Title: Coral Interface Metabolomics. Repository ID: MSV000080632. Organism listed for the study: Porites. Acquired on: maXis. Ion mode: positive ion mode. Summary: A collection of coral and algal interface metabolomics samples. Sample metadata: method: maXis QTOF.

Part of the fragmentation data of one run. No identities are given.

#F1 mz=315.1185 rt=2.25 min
78.0697 / 750
94.0589 / 1542
105.0191 / 1349
106.0288 / 792
149.0490 / 10000
150.0485 / 921
152.1918 / 493
186.9167 / 1199
204.9323 / 1263
205.1515 / 1392
208.9531 / 771
216.8747 / 1199
261.9196 / 1135
288.1448 / 685
295.2030 / 1071

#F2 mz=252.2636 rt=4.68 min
81.0562 / 1241
86.1033 / 762
107.0406 / 718
123.1047 / 1031
124.1062 / 852
125.1115 / 703
126.0160 / 762
129.0559 / 688
140.1391 / 1973
141.1334 / 777
143.0767 / 837
153.0983 / 942
154.1494 / 5918
155.1517 / 1196
168.0893 / 927
184.9246 / 1076
238.9020 / 897
252.2623 / 10000

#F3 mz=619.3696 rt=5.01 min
209.1317 / 1103
223.1498 / 658
272.1364 / 690
290.1656 / 889
303.1749 / 733
347.2770 / 3398
348.2812 / 754
385.2564 / 1210
428.3133 / 1409
499.3158 / 673
501.3072 / 1078
515.3177 / 1888
516.3247 / 1160
517.3348 / 1092
518.3362 / 679
542.3196 / 811
543.3258 / 797
619.3696 / 10000

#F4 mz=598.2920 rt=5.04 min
81.0561 / 1722
105.0586 / 1523
154.0479 / 1390
155.0554 / 3730
165.1865 / 1501
284.0492 / 1479
340.1147 / 1390
389.1536 / 1390
422.1917 / 1611
424.1945 / 1434
476.2054 / 1722
505.2160 / 2296
505.2607 / 1458
577.6097 / 1611
580.2837 / 10000
581.2870 / 3953
582.2900 / 2053
598.2845 / 2185

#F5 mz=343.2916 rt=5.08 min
51.9871 / 1207
100.0617 / 1081
105.0220 / 901
123.1070 / 721
132.0885 / 721
132.9857 / 955
141.0553 / 1117
171.0272 / 937
183.1674 / 1567
198.1144 / 1099
204.8754 / 757
231.0461 / 1027
240.2278 / 10000
241.2283 / 775
260.1404 / 883
265.9664 / 865
275.9597 / 793
341.2598 / 739

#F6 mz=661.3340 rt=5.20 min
154.0468 / 6951
155.0517 / 3620
231.1702 / 3677
251.1039 / 4022
307.1115 / 3564
330.1188 / 5863
331.1340 / 6147
401.1732 / 3505
427.2180 / 5976
466.0396 / 3505
469.2684 / 5976
533.0421 / 3505
556.2924 / 4770
557.2910 / 4828
558.3010 / 5976
658.3155 / 3966
659.3044 / 4081
661.3314 / 10000

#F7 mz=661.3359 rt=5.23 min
142.0487 / 4535
144.0771 / 3788
317.1378 / 4099
328.2216 / 5030
334.8344 / 3479
375.1915 / 4099
413.2071 / 7018
469.2773 / 4471
497.1172 / 3788
537.2097 / 4226
557.2959 / 5715
558.3028 / 9382
600.3200 / 3850
646.9072 / 4226
658.2261 / 8697
658.5373 / 5279
659.2322 / 5216
661.3312 / 10000

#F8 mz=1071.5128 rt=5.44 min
529.2379 / 1934
547.2493 / 10000
548.2567 / 2289
549.2515 / 567

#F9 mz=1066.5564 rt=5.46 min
215.0957 / 435
429.2265 / 484
447.2351 / 1461
489.2464 / 4226
490.2494 / 1448
491.2477 / 681
507.2574 / 1740
508.2548 / 977
529.2396 / 2206
530.2385 / 551
546.2116 / 430
547.2500 / 10000
548.2527 / 1636

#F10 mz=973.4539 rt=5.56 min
282.0024 / 613
397.1114 / 613
447.2176 / 945
449.1968 / 1754
466.1548 / 554
467.2014 / 3723
468.2101 / 1141
468.3032 / 554
471.1718 / 2837
527.0550 / 732
529.2404 / 10000
530.2435 / 3672
531.2455 / 835
547.2493 / 6455
547.3205 / 690
548.2549 / 1865
556.1987 / 613
885.3639 / 639

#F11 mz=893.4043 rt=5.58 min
195.0816 / 439
327.2209 / 498
386.1634 / 478
409.1975 / 864
410.1982 / 936
433.2497 / 426
437.1995 / 485
448.9892 / 471
449.1916 / 5640
450.1932 / 2456
451.1915 / 668
451.2245 / 478
453.1665 / 458
455.1771 / 426
467.2029 / 10000
468.2070 / 3025
469.2064 / 537
537.2029 / 734

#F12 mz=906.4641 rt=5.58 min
185.1515 / 533
211.0965 / 501
215.0954 / 725
409.1981 / 10000
409.2570 / 548
410.2012 / 1882
411.1999 / 617
412.8848 / 501
427.2087 / 2052
428.2072 / 756
449.1919 / 3635
456.2167 / 517
459.2278 / 540
467.2028 / 4939
467.2569 / 501
468.1954 / 525
483.1796 / 617
495.1978 / 501

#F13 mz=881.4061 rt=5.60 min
135.0736 / 474
136.0758 / 612
155.0549 / 490
205.0917 / 688
383.1108 / 467
386.1557 / 459
410.2003 / 536
421.1947 / 627
437.1917 / 4116
438.1948 / 750
449.1913 / 3604
450.1960 / 1469
465.0569 / 505
467.2026 / 10000
468.2029 / 3213
469.2055 / 558
547.2414 / 589
860.4686 / 482

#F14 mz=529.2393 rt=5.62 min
118.0748 / 1476
200.0371 / 2549
213.0428 / 3411
235.1194 / 1968
267.0924 / 1758
282.0404 / 2021
295.1216 / 2847
338.1868 / 2338
366.1693 / 1599
397.1924 / 1687
398.1994 / 1810
425.1896 / 4482
426.1950 / 3743
427.2067 / 4534
428.2161 / 1635
469.2100 / 2390
501.2330 / 1705
529.2394 / 10000

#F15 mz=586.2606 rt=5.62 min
176.0241 / 2393
184.0790 / 1141
214.0411 / 1110
257.0605 / 1204
270.0644 / 1759
297.0945 / 1172
314.1684 / 1364
339.1339 / 1934
352.1507 / 3599
421.2038 / 1775
449.1966 / 1807
450.2014 / 1442
482.2154 / 3218
483.2208 / 2393
484.2335 / 2045
526.2288 / 1157
529.2310 / 1378
586.2587 / 10000

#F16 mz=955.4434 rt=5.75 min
155.0623 / 721
248.1177 / 762
425.1884 / 894
449.1925 / 1117
449.7224 / 629
468.0151 / 609
476.2521 / 670
496.1112 / 609
497.2143 / 589
526.2294 / 833
528.2076 / 894
529.1288 / 640
529.2383 / 10000
530.2459 / 2427
532.2426 / 629
608.2216 / 589
728.3506 / 579
816.1033 / 579

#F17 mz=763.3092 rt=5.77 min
115.0678 / 825
207.0180 / 825
218.0122 / 724
258.8083 / 646
337.1020 / 1037
338.1061 / 691
341.1130 / 736
421.2113 / 936
449.1903 / 10000
450.1948 / 3635
452.1966 / 736
471.1644 / 624
496.1780 / 724
530.2457 / 624
542.1122 / 669
544.0161 / 703
584.7267 / 602
629.1228 / 714

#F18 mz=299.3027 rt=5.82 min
124.0728 / 726
124.1038 / 891
133.0521 / 850
135.1216 / 507
138.9218 / 699
151.0534 / 767
154.1181 / 1137
189.0809 / 850
221.9393 / 425
234.2722 / 945
255.1656 / 644
282.2748 / 10000
283.2766 / 3013
284.2830 / 808
285.0988 / 507

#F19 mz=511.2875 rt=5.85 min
82.0599 / 478
82.9956 / 464
121.0933 / 672
132.0406 / 506
133.0569 / 464
133.0913 / 471
143.0838 / 471
145.0166 / 464
145.0897 / 748
148.0768 / 478
161.0634 / 457
173.0744 / 547
175.0888 / 533
213.1207 / 464
216.0999 / 1267
273.1831 / 471
376.1783 / 471
511.2849 / 10000

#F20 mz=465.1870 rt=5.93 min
121.0160 / 1058
121.0488 / 945
121.0860 / 1172
145.0547 / 994
170.8479 / 1108
175.0344 / 961
177.0354 / 1026
187.0337 / 1026
215.1102 / 994
215.1452 / 1157
217.0827 / 1042
265.1469 / 961
275.0886 / 1075
383.1515 / 2394
421.1970 / 1221
447.1698 / 1205
449.1924 / 2198
465.1857 / 10000

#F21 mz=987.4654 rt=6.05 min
217.2178 / 1555
219.2383 / 1796
337.0941 / 1984
342.9518 / 1716
410.2081 / 2118
448.2156 / 2145
449.1921 / 2761
449.3189 / 1528
450.1965 / 1823
471.1726 / 1636
481.2314 / 5176
501.2422 / 1555
528.2182 / 1716
529.2443 / 4128
561.2648 / 10000
562.2759 / 2520
659.2170 / 1663
774.8776 / 1582

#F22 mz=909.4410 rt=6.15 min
96.9090 / 549
317.1949 / 519
343.1957 / 670
422.1997 / 529
449.1897 / 629
450.1974 / 519
451.2131 / 549
451.2591 / 540
452.2140 / 809
468.1708 / 699
481.2189 / 10000
481.2785 / 809
482.2223 / 3086
483.2217 / 1788
543.1315 / 629
559.0958 / 629
561.2626 / 649
562.2751 / 689

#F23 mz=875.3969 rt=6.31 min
137.1140 / 469
168.0349 / 546
236.7678 / 476
337.0933 / 427
367.8194 / 441
409.1900 / 560
411.1960 / 609
427.2150 / 630
431.1790 / 532
447.1688 / 1708
447.2177 / 462
448.1839 / 616
449.1915 / 10000
449.2782 / 525
450.1938 / 3618
452.2135 / 448
497.2129 / 455
628.1703 / 469

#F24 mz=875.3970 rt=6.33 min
132.0907 / 598
199.0612 / 553
220.0923 / 626
243.2507 / 607
275.1148 / 589
339.6751 / 553
382.9708 / 517
428.2535 / 626
447.1756 / 4307
448.1814 / 2122
449.1923 / 10000
449.7943 / 616
450.1930 / 5195
451.1958 / 771
465.1727 / 843
481.1758 / 635
522.7059 / 562
573.0279 / 607

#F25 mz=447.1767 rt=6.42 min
98.9867 / 802
120.0795 / 768
127.8930 / 913
131.0395 / 724
143.0789 / 835
150.0899 / 991
153.0439 / 1737
154.0466 / 768
159.0913 / 757
173.0559 / 701
179.0540 / 701
180.1490 / 768
215.1451 / 835
231.0914 / 1147
247.2387 / 768
327.1492 / 746
431.1828 / 1648
447.1764 / 10000

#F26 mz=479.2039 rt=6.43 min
105.0608 / 953
137.0513 / 729
140.0324 / 741
152.0815 / 823
161.0481 / 729
169.0909 / 776
175.0244 / 729
176.0319 / 859
182.0807 / 765
188.1066 / 729
189.0478 / 765
204.0738 / 741
250.1668 / 706
362.6945 / 753
381.1835 / 706
383.1424 / 2400
384.1506 / 1141
479.2029 / 10000

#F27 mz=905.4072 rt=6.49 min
447.1793 / 1371
449.1918 / 8467
450.1962 / 2749
451.1992 / 895
479.2019 / 10000
480.2052 / 2793
481.2089 / 657
482.2122 / 538

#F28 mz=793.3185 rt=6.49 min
112.8985 / 437
335.2144 / 619
337.1096 / 598
338.1063 / 410
479.2025 / 10000
480.2070 / 3584
481.2089 / 1096
482.2091 / 713
536.1693 / 410
601.2574 / 511

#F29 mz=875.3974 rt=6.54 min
215.0430 / 831
312.7807 / 875
357.1656 / 977
399.1768 / 1006
447.1743 / 1764
448.2190 / 919
449.0358 / 962
449.1930 / 10000
450.1938 / 3660
451.1999 / 4299
451.2704 / 875
487.2034 / 845
504.3678 / 933
510.7226 / 1050
529.2427 / 933
542.7278 / 947
612.0090 / 860
748.3144 / 919

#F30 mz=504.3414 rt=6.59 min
58.0346 / 1394
94.9965 / 1394
102.0524 / 1078
104.0940 / 2659
122.9968 / 1041
145.0931 / 1115
146.9740 / 2212
151.0853 / 1115
167.0958 / 1263
200.0358 / 1152
203.0698 / 1227
207.0753 / 1152
217.1092 / 1263
325.1569 / 1320
357.1471 / 1060
398.2536 / 1208
445.2675 / 10000
446.2719 / 1580

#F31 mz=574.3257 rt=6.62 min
107.0406 / 1221
109.0140 / 1299
109.0922 / 3179
127.0312 / 1260
147.8311 / 1279
184.0674 / 1531
190.9909 / 1299
202.0315 / 1725
221.2160 / 1279
231.1309 / 1240
239.2319 / 7134
240.2421 / 2035
257.2469 / 2054
258.1053 / 1395
258.2413 / 1240
313.2701 / 10000
314.2783 / 4534
331.2863 / 1454

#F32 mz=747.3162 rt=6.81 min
165.0390 / 1012
327.1502 / 1046
333.2514 / 1433
337.1023 / 9395
338.1045 / 2294
338.1721 / 1552
339.2499 / 1028
372.7396 / 2260
377.0046 / 1012
411.2279 / 1028
429.7314 / 1332
433.2011 / 10000
434.2021 / 1888
434.7007 / 1079
435.2099 / 2598
459.2934 / 1299
530.1054 / 1046
575.2852 / 1163

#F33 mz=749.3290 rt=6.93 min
168.0710 / 710
275.1048 / 710
297.0673 / 689
336.1887 / 1012
336.3054 / 624
337.1022 / 10000
338.1047 / 2325
339.1570 / 689
339.1879 / 689
369.8466 / 657
413.2323 / 1033
430.6907 / 754
432.6875 / 786
434.7032 / 775
435.2115 / 6284
436.2139 / 1884
437.2197 / 1173
452.2047 / 754

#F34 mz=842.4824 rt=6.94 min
159.1080 / 594
184.0711 / 681
211.1024 / 724
215.1312 / 780
289.1778 / 1059
303.1912 / 545
327.1992 / 545
345.2026 / 3672
346.2049 / 1140
349.1971 / 551
395.2212 / 762
413.2321 / 10000
414.2325 / 2971
430.2573 / 811
432.1918 / 551
435.2113 / 6030
435.2782 / 656
436.2134 / 1332

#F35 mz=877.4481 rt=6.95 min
259.1154 / 720
365.1063 / 707
371.2512 / 743
373.2840 / 731
388.0410 / 659
431.1771 / 1403
433.1879 / 743
435.2124 / 10000
435.2893 / 851
436.2157 / 2242
443.1955 / 1019
463.2029 / 1678
465.2150 / 1139
466.2246 / 743
467.2306 / 767
588.2794 / 671
792.6061 / 671
845.3285 / 671

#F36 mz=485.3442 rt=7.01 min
132.8895 / 873
153.0445 / 783
155.0551 / 1310
155.0799 / 1002
157.0867 / 1053
170.1057 / 898
183.1043 / 745
195.0708 / 1078
202.1276 / 770
206.0411 / 783
213.1729 / 822
217.1503 / 886
253.1440 / 950
290.2512 / 732
313.2734 / 898
371.1573 / 796
400.8008 / 719
485.3437 / 10000

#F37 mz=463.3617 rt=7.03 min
97.0149 / 2666
103.0272 / 1952
121.0891 / 2905
135.1057 / 2620
157.0893 / 4429
161.0840 / 2476
161.1240 / 2930
177.0460 / 3596
190.0667 / 2142
198.1314 / 2000
217.1503 / 2285
227.1348 / 2333
228.1006 / 2333
231.0953 / 10000
232.0958 / 3000
233.1010 / 2905
252.1772 / 2214
385.2336 / 2666

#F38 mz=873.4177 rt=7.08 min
290.0517 / 439
325.1787 / 465
365.2339 / 439
379.1776 / 439
409.1999 / 1098
410.2008 / 732
411.2180 / 774
431.1815 / 3142
432.1890 / 507
433.2003 / 2751
434.1962 / 1715
443.2379 / 963
463.2075 / 10000
463.2818 / 450
464.2093 / 2705
465.2213 / 3018
466.2210 / 1067
468.3173 / 481

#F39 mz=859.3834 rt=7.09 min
339.1897 / 420
433.1998 / 906
449.1720 / 10000
450.1792 / 2998
451.1693 / 1074
455.1790 / 1351

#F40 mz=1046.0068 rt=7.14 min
282.3070 / 432
411.2122 / 973
429.7088 / 400
430.1884 / 10000
430.6917 / 4583
431.1928 / 1627
431.2504 / 547
431.6885 / 477
432.1912 / 737
468.1711 / 400
635.2941 / 4546
635.7348 / 458
635.7987 / 3076
636.3018 / 2021
636.8007 / 464
637.7943 / 471
859.3668 / 471
860.3648 / 534

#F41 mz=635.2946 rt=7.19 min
105.0607 / 1678
119.0773 / 1820
175.0680 / 2720
209.1285 / 3474
343.1866 / 3806
344.1873 / 2505
355.3133 / 2317
397.1750 / 2294
411.2158 / 9458
412.2137 / 2411
418.0471 / 1820
430.1850 / 6548
430.6909 / 3994
433.2018 / 1797
449.1620 / 10000
450.1639 / 2766
467.1751 / 7754
468.1765 / 2175

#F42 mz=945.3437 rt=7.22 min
412.2138 / 459
433.1960 / 10000
434.2010 / 3806
434.2547 / 513
435.2060 / 1509
455.1766 / 4260
455.2594 / 473
456.1776 / 552
469.1821 / 409
485.1431 / 1174
487.1339 / 700
503.1523 / 459
535.1378 / 1642

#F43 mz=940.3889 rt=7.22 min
343.1884 / 492
393.2079 / 457
411.2141 / 2532
412.2181 / 3008
413.2202 / 974
428.2295 / 408
433.1970 / 10000
434.1985 / 3787
434.2613 / 482
435.2067 / 900
450.1671 / 443
455.1779 / 1317
467.1740 / 570
513.2521 / 462
527.2010 / 1244
535.1423 / 418
547.1316 / 497

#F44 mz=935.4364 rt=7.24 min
200.1064 / 404
287.1912 / 404
343.1923 / 929
344.1945 / 508
411.2156 / 10000
412.2190 / 3491
413.2167 / 444
428.2404 / 565
433.1977 / 2319
433.2548 / 600
491.1758 / 577
492.1707 / 496
505.2352 / 404
527.2021 / 698
547.1249 / 404

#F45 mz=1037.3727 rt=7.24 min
346.4284 / 591
411.2131 / 3645
412.2180 / 1509
428.2337 / 768
429.2498 / 1315
432.0185 / 538
433.1981 / 10000
433.2755 / 645
433.9917 / 512
434.0993 / 521
434.2011 / 3699
434.2567 / 662
435.2053 / 1183
436.2005 / 688
455.1717 / 1342
467.1350 / 724
491.1715 / 653
535.1367 / 697

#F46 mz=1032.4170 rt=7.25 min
217.1475 / 739
343.1930 / 831
410.3611 / 667
411.2146 / 10000
412.2196 / 1836
412.2581 / 698
413.2197 / 954
428.2414 / 2512
433.1957 / 5220
434.2028 / 933
455.1739 / 646
456.1892 / 933
461.3955 / 626
622.1230 / 646
622.4752 / 677
623.2441 / 851
624.2493 / 749
820.5294 / 595

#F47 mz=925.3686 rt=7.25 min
343.1880 / 555
406.0155 / 430
411.2134 / 1359
412.2105 / 952
433.1966 / 10000
433.2474 / 589
434.2016 / 2949
513.1608 / 668
513.2474 / 2219
514.2485 / 1404
517.2216 / 414
922.0057 / 2225
923.0079 / 691

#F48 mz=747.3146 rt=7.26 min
104.8550 / 419
238.0638 / 419
304.7851 / 528
328.0056 / 413
337.1014 / 10000
338.1070 / 1714
413.2166 / 528
433.1973 / 2098

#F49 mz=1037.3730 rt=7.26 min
233.0175 / 542
411.2134 / 2433
412.2183 / 2224
413.2227 / 542
428.2374 / 618
433.1219 / 637
433.1975 / 10000
434.1998 / 3479
450.1657 / 618
455.1743 / 656
476.8428 / 513
513.1461 / 1255
513.2436 / 561
525.2819 / 532
624.2574 / 770
839.3288 / 504
843.4285 / 608
939.3237 / 513

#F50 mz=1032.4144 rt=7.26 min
156.9496 / 1282
337.2798 / 1533
343.1280 / 1344
353.1647 / 1512
411.2129 / 6387
412.2180 / 1261
413.2159 / 1240
428.2380 / 2269
433.1979 / 10000
434.1985 / 1870
455.1851 / 3381
491.1786 / 1240
513.1562 / 1492
530.2459 / 1366
530.3100 / 1218
543.2554 / 1177
625.2499 / 1449
955.2883 / 1302

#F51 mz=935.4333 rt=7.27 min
185.1300 / 810
213.1176 / 559
231.1731 / 624
319.1022 / 549
343.1907 / 950
344.1987 / 810
349.4165 / 540
357.0757 / 782
376.1896 / 643
411.2166 / 10000
412.2189 / 2290
412.2756 / 587
415.7744 / 531
428.2398 / 1248
433.2000 / 2449
434.1916 / 633
467.1668 / 884
491.1871 / 568

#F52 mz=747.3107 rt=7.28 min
60.9329 / 762
177.0988 / 762
184.0641 / 822
217.0856 / 726
241.0390 / 750
319.3036 / 895
335.1983 / 895
337.1020 / 10000
338.1054 / 3640
339.1082 / 1270
376.7410 / 798
412.2175 / 786
430.6925 / 1088
433.1943 / 3108
449.1581 / 798
455.1689 / 943
485.1391 / 798
513.2467 / 992

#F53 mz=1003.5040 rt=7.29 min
370.3708 / 690
411.2177 / 690
433.1875 / 989
455.1798 / 2771
456.1785 / 1133
495.2455 / 1627
511.1556 / 721
513.0300 / 670
513.2417 / 10000
513.3448 / 1122
514.2455 / 3862
514.2917 / 731
515.2477 / 875
515.3514 / 772
591.1131 / 700
593.0980 / 1307
595.0923 / 1298
596.0950 / 721

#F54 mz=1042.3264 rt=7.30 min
152.0006 / 1261
412.2593 / 1058
433.1966 / 10000
434.1993 / 4417
435.2010 / 1317
452.6870 / 1039
455.1777 / 3005
457.1805 / 1076
471.1428 / 2189
487.1367 / 965
513.2574 / 1763
514.2414 / 1614
527.2015 / 965
532.3489 / 1039
535.1357 / 2839
536.1332 / 1910
655.0933 / 1002
967.3434 / 1151

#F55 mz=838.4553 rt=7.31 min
131.0761 / 422
161.0507 / 454
329.1676 / 652
343.1864 / 2019
344.1880 / 696
393.2054 / 607
411.2160 / 10000
412.2181 / 4224
413.2186 / 640
425.2670 / 3303
426.2711 / 603
427.2704 / 531
433.1964 / 5981

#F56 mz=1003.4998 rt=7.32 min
367.2864 / 1221
433.1937 / 4165
433.2621 / 1131
434.2031 / 1454
446.2184 / 1024
455.1829 / 2280
456.1930 / 1041
495.2504 / 1328
506.1154 / 1041
511.2212 / 1059
513.2448 / 10000
514.2513 / 5366
543.4047 / 1041
590.0992 / 1149
593.1059 / 1616
593.2083 / 1005
594.1022 / 1508
733.2151 / 1041

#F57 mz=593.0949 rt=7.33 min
95.0761 / 1237
99.0303 / 1484
102.0505 / 1031
121.0928 / 1052
129.0379 / 1134
159.1116 / 1010
180.1093 / 1134
181.0524 / 1031
209.0254 / 1196
371.0758 / 1216
455.1807 / 10000
455.2800 / 1155
456.1916 / 2722
457.1776 / 948
467.1695 / 1484
473.1868 / 1134
473.2950 / 1176
563.2307 / 1382

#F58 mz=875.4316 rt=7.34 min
187.1401 / 598
199.1458 / 580
267.1808 / 510
310.7946 / 510
365.0995 / 906
398.7860 / 510
416.1480 / 475
433.1970 / 10000
433.2581 / 528
434.1997 / 2041
448.2031 / 634
455.1868 / 1055
465.2237 / 3572
466.2203 / 1257
467.1609 / 519
467.2249 / 950
625.0321 / 580
821.4010 / 554

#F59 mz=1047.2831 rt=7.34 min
104.0952 / 1638
433.1986 / 7061
434.1968 / 4675
435.2072 / 2820
449.1631 / 1519
455.1786 / 6577
455.2309 / 1445
456.1838 / 5396
533.3879 / 2145
534.3757 / 2457
535.1430 / 10000
536.1445 / 2192
537.2273 / 1807
553.1006 / 1422
593.1050 / 1398
637.0715 / 1591
887.3745 / 1952
967.3326 / 3423

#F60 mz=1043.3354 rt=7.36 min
168.0326 / 1149
369.2244 / 1059
400.9760 / 1131
413.2209 / 1095
433.1989 / 10000
433.3084 / 1311
434.2030 / 2998
435.2058 / 2083
455.1800 / 5781
456.1811 / 1526
457.1885 / 1652
471.1710 / 1113
472.4214 / 1041
532.3683 / 1759
535.1377 / 9839
536.1554 / 2961
552.2122 / 1131
968.3278 / 1382

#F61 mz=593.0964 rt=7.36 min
82.9322 / 947
98.9729 / 816
124.0043 / 802
137.8509 / 743
164.0416 / 787
169.0443 / 699
181.1111 / 1050
205.1148 / 947
243.0216 / 1035
357.1248 / 699
433.1881 / 904
455.1776 / 10000
456.1800 / 2186
497.1664 / 729
535.1418 / 773
549.2173 / 904
554.6862 / 816
563.2366 / 758

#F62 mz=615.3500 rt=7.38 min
95.0720 / 2372
107.0735 / 1432
128.9361 / 1175
136.9908 / 1196
155.0025 / 1923
155.0303 / 1517
168.0276 / 1367
177.0222 / 1282
185.0759 / 1218
189.1112 / 1517
207.1067 / 1154
222.1114 / 1410
230.0832 / 1410
269.0553 / 1239
355.3176 / 10000
356.3160 / 2778
371.2552 / 1367
411.3598 / 1346

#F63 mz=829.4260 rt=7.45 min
87.8723 / 420
337.1007 / 508
361.0759 / 457
412.2325 / 464
419.2177 / 3145
420.2177 / 714
421.1826 / 420
422.2031 / 526
433.1948 / 10000
434.1965 / 2820
435.2067 / 670
436.2094 / 407

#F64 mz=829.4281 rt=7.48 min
419.2158 / 2180
420.2231 / 420
433.1969 / 10000
434.2010 / 3032
435.2027 / 669

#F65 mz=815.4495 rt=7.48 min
145.0572 / 651
199.0587 / 782
213.1293 / 706
215.0987 / 673
224.0147 / 684
342.7012 / 728
373.2365 / 673
398.2366 / 782
399.2105 / 673
405.1985 / 706
407.2206 / 1108
419.2184 / 10000
420.2188 / 1932
421.2159 / 901
433.1923 / 825
435.1641 / 684
486.2874 / 684
550.6111 / 825

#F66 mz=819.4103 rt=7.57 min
97.0520 / 585
219.0824 / 497
291.1430 / 424
327.1536 / 417
339.8482 / 439
343.1876 / 497
372.7435 / 453
375.1461 / 512
379.2346 / 439
409.1983 / 4968
410.1995 / 2700
411.2104 / 666
419.9932 / 432
428.8225 / 417
429.2631 / 439
433.1988 / 10000
434.2003 / 2275
435.2086 / 848

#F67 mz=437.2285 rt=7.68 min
91.0369 / 688
122.9592 / 767
143.0753 / 1071
162.0942 / 834
162.1297 / 643
163.0981 / 665
166.0616 / 631
170.0925 / 767
172.1026 / 654
187.0336 / 936
202.1500 / 733
219.1584 / 688
220.1542 / 654
222.0875 / 643
275.1808 / 665
340.2909 / 710
424.9115 / 688
437.2298 / 10000

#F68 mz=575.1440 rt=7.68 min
119.0434 / 537
161.0893 / 754
163.0293 / 1237
173.0870 / 513
191.0567 / 875
215.1005 / 621
239.0988 / 561
245.1550 / 482
251.0829 / 1068
407.1761 / 657
408.1919 / 627
433.1960 / 670
493.2192 / 10000
493.2834 / 567
494.2212 / 2805
495.2312 / 489
573.1484 / 2455
575.1435 / 4072

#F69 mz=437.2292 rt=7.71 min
112.0658 / 769
112.9860 / 1289
118.0600 / 737
129.0582 / 889
136.0803 / 878
145.0916 / 563
151.0073 / 542
173.0875 / 629
176.1796 / 650
187.0502 / 542
224.0118 / 520
244.8566 / 682
246.2273 / 531
287.1270 / 769
349.2534 / 682
360.0988 / 563
434.7621 / 596
437.2312 / 10000

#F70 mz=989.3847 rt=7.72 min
163.0247 / 600
196.8575 / 580
237.1416 / 590
301.0936 / 818
432.6880 / 724
437.2268 / 1428
438.2300 / 600
439.2210 / 683
454.7836 / 642
455.1906 / 1160
494.8776 / 673
572.8575 / 1035
573.1430 / 10000
574.1496 / 3396
575.1425 / 8809
576.1520 / 2257
577.1471 / 693
595.9762 / 931

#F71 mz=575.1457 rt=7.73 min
117.0436 / 573
133.0923 / 848
159.1051 / 580
161.0513 / 855
161.0885 / 812
163.0273 / 732
215.0757 / 536
215.0995 / 652
237.0738 / 667
407.1883 / 971
433.2091 / 819
465.2370 / 920
466.2421 / 703
493.2190 / 10000
494.2238 / 2051
495.2279 / 1130
573.1467 / 2036
575.1445 / 2791

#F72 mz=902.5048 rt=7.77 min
140.0562 / 1896
225.1619 / 1516
243.1768 / 1300
255.0869 / 1282
329.1665 / 2021
355.2193 / 1588
365.2112 / 1643
375.1980 / 2202
393.2026 / 2021
407.2185 / 3376
411.2155 / 7471
412.2144 / 3899
413.2300 / 1354
425.2425 / 2473
426.2246 / 1553
443.2395 / 5200
465.2243 / 10000
495.3159 / 1534

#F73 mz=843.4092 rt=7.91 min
184.0623 / 615
190.1297 / 429
211.1027 / 429
270.1490 / 442
310.1674 / 403
345.2038 / 583
357.1511 / 403
394.2069 / 576
411.2149 / 1698
412.2159 / 1096
433.1974 / 10000
433.9556 / 429
434.1975 / 5449
435.1992 / 1179
621.1711 / 461
631.2993 / 474

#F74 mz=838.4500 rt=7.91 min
107.0366 / 584
139.0625 / 560
153.0434 / 657
182.0997 / 600
227.1450 / 941
256.8210 / 624
259.1669 / 551
283.1645 / 981
329.1739 / 1509
343.1851 / 2952
344.1909 / 1176
393.2100 / 624
394.2140 / 933
411.2148 / 10000
412.2189 / 3147
422.2119 / 616
427.2194 / 754
433.1982 / 2603
